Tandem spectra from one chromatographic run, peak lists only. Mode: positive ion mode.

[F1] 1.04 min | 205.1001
strong (>30%): 188.070
medium (5-30%): 146.060 189.072 115.054 144.080 143.074 118.063
weak (<5%): 170.059 145.079

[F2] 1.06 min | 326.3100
strong (>30%): 285.278
medium (5-30%): 286.284 303.289 267.266 111.116 287.285 191.181 111.075 185.154 171.110 151.144 239.949 129.095 145.126

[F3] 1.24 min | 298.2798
strong (>30%): 257.247 258.251
medium (5-30%): 275.258 123.119 276.262 95.084 239.238 257.154 265.255 91.062 149.126 157.119 103.074 131.102

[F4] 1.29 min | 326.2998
strong (>30%): 285.278
medium (5-30%): 267.270 286.287 303.288 95.084 140.967 268.262 139.108 304.292 147.108 170.200 265.144 265.259 285.072

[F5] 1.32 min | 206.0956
strong (>30%): 188.070 146.060 189.072
medium (5-30%): 163.940 117.055 115.054 159.091 132.082 170.062 118.066 144.081 130.050 176.070 111.079

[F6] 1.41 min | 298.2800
strong (>30%): 257.247
medium (5-30%): 275.258 239.231 258.253 109.097 201.182 111.119 91.057 108.022 257.942 120.082 132.110 220.219 106.040

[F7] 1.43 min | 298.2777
strong (>30%): 257.247
medium (5-30%): 275.256 258.249 103.077 97.099 239.235 152.958 173.154 187.169 111.120 179.170 243.008 109.099 128.148

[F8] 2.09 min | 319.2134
strong (>30%): 171.099
medium (5-30%): 172.105 225.075 194.059 159.109 165.996 197.090 263.080 100.046 317.198 131.086 229.114 276.140 317.141

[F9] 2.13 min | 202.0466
strong (>30%): 202.043
medium (5-30%): 175.031 158.116 123.077 187.093 95.090 156.139 140.110 131.061 132.062 188.079
weak (<5%): 103.055 157.058 200.101

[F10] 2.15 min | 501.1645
strong (>30%): 470.859 441.282 443.303 154.093 233.078 110.069 219.046 230.941 249.004 319.071 343.212 178.115 321.173 375.130

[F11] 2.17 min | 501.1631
strong (>30%): 501.157
medium (5-30%): 181.052 428.162 187.094 221.090 282.106 367.114 122.038 158.971 380.195 186.083 239.124 285.055 137.063

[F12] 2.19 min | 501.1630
strong (>30%): 501.158
medium (5-30%): 283.149 185.132 233.073 251.092 257.102 109.029 233.112 257.142 300.085 313.178 441.291 456.241 344.134

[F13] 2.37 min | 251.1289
strong (>30%): 251.125
medium (5-30%): 205.076 249.112 183.047
weak (<5%): 123.121 233.082 233.142 115.051 121.104 175.113 193.083 157.064 232.157 133.977

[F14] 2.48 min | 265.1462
strong (>30%): 249.115 219.135 193.084 247.134 131.084 207.099 231.116 203.107 159.117 194.092 111.041 248.126 250.113 203.070

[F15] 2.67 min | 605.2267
strong (>30%): 603.203 251.125 602.716 268.123
medium (5-30%): 249.109 587.325 588.326 331.123 267.157 392.122 199.079 309.169 579.429 521.042

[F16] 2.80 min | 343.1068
strong (>30%): 181.051
medium (5-30%): 163.075 325.096 127.040 199.062 326.087 155.068 105.070 156.079 151.114 185.110 137.061 299.135 317.103

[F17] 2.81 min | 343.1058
strong (>30%): 181.050
medium (5-30%): 163.075 325.090 199.060 105.034 185.115 125.026 127.039 155.072 326.102 325.180 145.051 137.059 341.152

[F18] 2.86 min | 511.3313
strong (>30%): 267.158
medium (5-30%): 268.160 181.051 189.050 265.135 509.228 310.086 409.117 156.079 327.125 169.050 213.119 120.076 137.058

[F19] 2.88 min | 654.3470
strong (>30%): 654.338 267.154 652.419 209.153 652.097 184.089
medium (5-30%): 141.050 173.151 223.119 539.810 389.120 411.251 445.270 199.067

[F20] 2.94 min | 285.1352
strong (>30%): 285.132
medium (5-30%): 253.143 243.234 261.042 207.093 246.073 238.141 192.108 123.081 141.158 154.125 185.124 261.232 283.122

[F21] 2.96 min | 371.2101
strong (>30%): 133.101 191.142 211.171 137.096 209.154
medium (5-30%): 149.133 193.156 369.224 135.115 185.116 192.148 107.087 122.072 173.134

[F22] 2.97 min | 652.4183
strong (>30%): 652.409 635.383
medium (5-30%): 265.165 131.072 636.380 601.959 308.163 243.982 636.308 185.124 262.046 169.050 343.083 180.965

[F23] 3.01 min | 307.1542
strong (>30%): 307.150
medium (5-30%): 211.081 101.095 122.104 291.129 305.146 177.013 256.111 205.093 216.102 237.017 245.154 253.162 263.099

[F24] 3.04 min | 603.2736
strong (>30%): 415.163 245.069 227.059 263.079
medium (5-30%): 416.165 209.050 230.065 417.175 167.071 229.068 181.045 210.057 225.143 583.268

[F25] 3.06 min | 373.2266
strong (>30%): 211.169 193.157
medium (5-30%): 175.146 135.116 185.117 133.102 212.170 109.101 137.094 151.149 179.067 119.086 209.155 160.131

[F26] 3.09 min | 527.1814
strong (>30%): 181.049 343.102
medium (5-30%): 185.080 182.054 325.092 199.061 186.081 153.055 155.067 207.102 344.107 283.145 125.059 213.113

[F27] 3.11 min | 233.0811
strong (>30%): 233.078
medium (5-30%): 231.078 215.083 181.124 168.046 163.937 151.095 159.968 219.087 191.065 199.000 203.025 208.010 157.087

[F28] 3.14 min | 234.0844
strong (>30%): 234.081 102.127
medium (5-30%): 213.093 189.081 201.089 143.102 193.079 157.088 113.085 190.017 232.175 218.038 219.205 215.118

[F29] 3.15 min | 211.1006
strong (>30%): 149.060 105.034
medium (5-30%): 150.062 106.035 121.102 163.109 211.097
weak (<5%): 99.043 209.109

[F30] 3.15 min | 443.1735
strong (>30%): 233.079
medium (5-30%): 234.078 231.101 386.204 380.222 441.245 201.109 99.046 151.068 308.048 243.122 360.704 103.059 185.078

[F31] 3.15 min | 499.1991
strong (>30%): 499.193 151.038
medium (5-30%): 185.083 152.041 295.083 267.090 478.212 496.301 221.016 497.186 139.038 253.060 279.138 395.160

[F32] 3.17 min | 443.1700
strong (>30%): 233.078
medium (5-30%): 234.083 233.112 441.276 230.120 421.127 221.119 287.140 432.707 166.088 196.097 345.171 397.126 151.034

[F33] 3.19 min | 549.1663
strong (>30%): 337.105 547.227 547.189
medium (5-30%): 266.931 417.114 542.493 115.957 188.071 271.115 181.057 195.118 203.119 215.087 530.277

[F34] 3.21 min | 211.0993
strong (>30%): 149.060 105.034
medium (5-30%): 150.063
weak (<5%): 106.035

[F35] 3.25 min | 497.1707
strong (>30%): 151.038 185.080
medium (5-30%): 313.092 169.050 152.043 295.081 153.057 237.097 184.071 110.037 186.082 495.248 125.059 123.042

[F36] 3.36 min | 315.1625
strong (>30%): 279.138 211.074
medium (5-30%): 280.141 149.061 107.048 132.061 103.055 159.083 225.091 305.683 249.149 105.034 252.116 261.055

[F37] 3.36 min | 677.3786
strong (>30%): 677.369
medium (5-30%): 674.876 675.386 351.211 674.351 666.879 163.073 134.093 666.375 351.177 511.600 335.181 281.058 305.009

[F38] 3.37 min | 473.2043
strong (>30%): 473.199
medium (5-30%): 249.153 172.115 373.150 221.140 374.151 175.066 146.090 215.077 318.666 107.053 158.082 175.092 390.690

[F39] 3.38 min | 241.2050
strong (>30%): 241.205
medium (5-30%): 209.154 218.094 239.128 123.116 225.147 225.112 207.135 209.113 239.234 197.125 173.046 111.090 122.069

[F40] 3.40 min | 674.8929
strong (>30%): 672.411 313.091 666.882 181.051 663.894 672.914 666.386 667.368 151.037 197.078 664.886
medium (5-30%): 133.087 463.242 94.040

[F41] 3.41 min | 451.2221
strong (>30%): 217.107 433.207 261.133
medium (5-30%): 345.149 133.085 434.208 218.112 173.081 155.070 433.269 449.244 323.171 249.147 327.147

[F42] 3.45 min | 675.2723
strong (>30%): 151.038 181.048 313.089
medium (5-30%): 327.158 169.048 314.093 335.187 123.044 564.121 111.064 200.067 573.362 153.036 450.264

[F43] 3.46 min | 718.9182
strong (>30%): 718.909 716.432 716.932
medium (5-30%): 181.048 301.109 343.104 707.924 708.931 199.056 325.201 349.174 710.397 625.334 708.319

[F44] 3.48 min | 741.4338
strong (>30%): 738.953 741.429 738.444 739.450 133.087
medium (5-30%): 730.437 729.933 437.224 381.127 739.245 739.207 573.195 481.259 129.072

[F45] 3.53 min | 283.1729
strong (>30%): 107.049
medium (5-30%): 189.126 243.230 281.156 108.053 117.092 211.068 133.063 209.195 153.140 190.121 141.052 175.113 201.086

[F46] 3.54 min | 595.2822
strong (>30%): 307.168
medium (5-30%): 131.051 349.181 145.063 295.101 133.051 173.063 283.168 133.085 213.130 361.172 409.196 166.089 284.166

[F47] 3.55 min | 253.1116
strong (>30%): 253.109 170.047
medium (5-30%): 153.022 125.105 128.027 177.102 172.045 251.158 237.218 235.208 219.214 111.077 178.098 142.136

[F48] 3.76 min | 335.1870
strong (>30%): 335.184
medium (5-30%): 272.168 273.135 166.057 333.165 209.124 128.076 277.162 285.136 321.166 120.082 131.047 187.098 199.118

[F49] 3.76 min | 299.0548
strong (>30%): 297.055 299.052
medium (5-30%): 257.247 160.973 237.091 202.982 99.080 297.147 158.978 200.983 279.131 176.042 109.080 199.071

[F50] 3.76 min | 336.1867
strong (>30%): 336.189 178.020 334.179 194.045 272.173 120.056 149.056 182.074 251.186 269.099 274.148 318.218
medium (5-30%): 95.088 235.160

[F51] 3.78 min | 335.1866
strong (>30%): 335.183
medium (5-30%): 333.171 176.170 173.094 131.880 132.081 292.233 167.078 114.089 120.085 129.091 311.186 121.067 166.083

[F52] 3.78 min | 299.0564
strong (>30%): 297.055 299.053
medium (5-30%): 158.976 255.008 257.002 160.973 202.983 200.989
weak (<5%): 141.070

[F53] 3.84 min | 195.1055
strong (>30%): 105.033
medium (5-30%): 123.044 106.035 177.090 135.120 193.079 179.070 108.088 175.151 91.055 121.102 137.055 125.019 179.000

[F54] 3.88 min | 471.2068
strong (>30%): 309.149 310.153
medium (5-30%): 162.069 262.112 245.112 185.091 471.205 235.077 468.284 469.231 418.984 261.116 107.048 143.000

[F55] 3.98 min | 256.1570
strong (>30%): 163.075
medium (5-30%): 105.033 164.079 106.035
weak (<5%): 213.910 219.211 239.137

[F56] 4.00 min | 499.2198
strong (>30%): 261.109
medium (5-30%): 156.079 262.113 497.237 123.090 239.134 137.069 157.077 167.066 265.167 237.109 260.077 264.113 427.031

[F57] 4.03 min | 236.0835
strong (>30%): 163.075 105.034
medium (5-30%): 117.092 236.081

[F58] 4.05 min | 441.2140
strong (>30%): 441.210
medium (5-30%): 439.234
weak (<5%): 267.133 175.129 121.095 258.108 165.133 219.131 194.077 375.087 404.218 141.073 367.266 125.094

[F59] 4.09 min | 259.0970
strong (>30%): 259.094 212.204 163.078
medium (5-30%): 257.246 195.185 151.114 257.196 139.112 142.121 207.140 213.202 103.078 117.093 153.125

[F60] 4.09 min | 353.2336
strong (>30%): 353.230
medium (5-30%): 351.213 351.174 313.048 195.101 209.110 249.142 289.108 143.100 239.038 149.131 297.178 303.217 294.245

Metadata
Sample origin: Homo sapiens
MS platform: maXis
Preparation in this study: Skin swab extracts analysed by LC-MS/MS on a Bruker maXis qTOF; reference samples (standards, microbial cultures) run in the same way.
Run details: material: skin swab
Title: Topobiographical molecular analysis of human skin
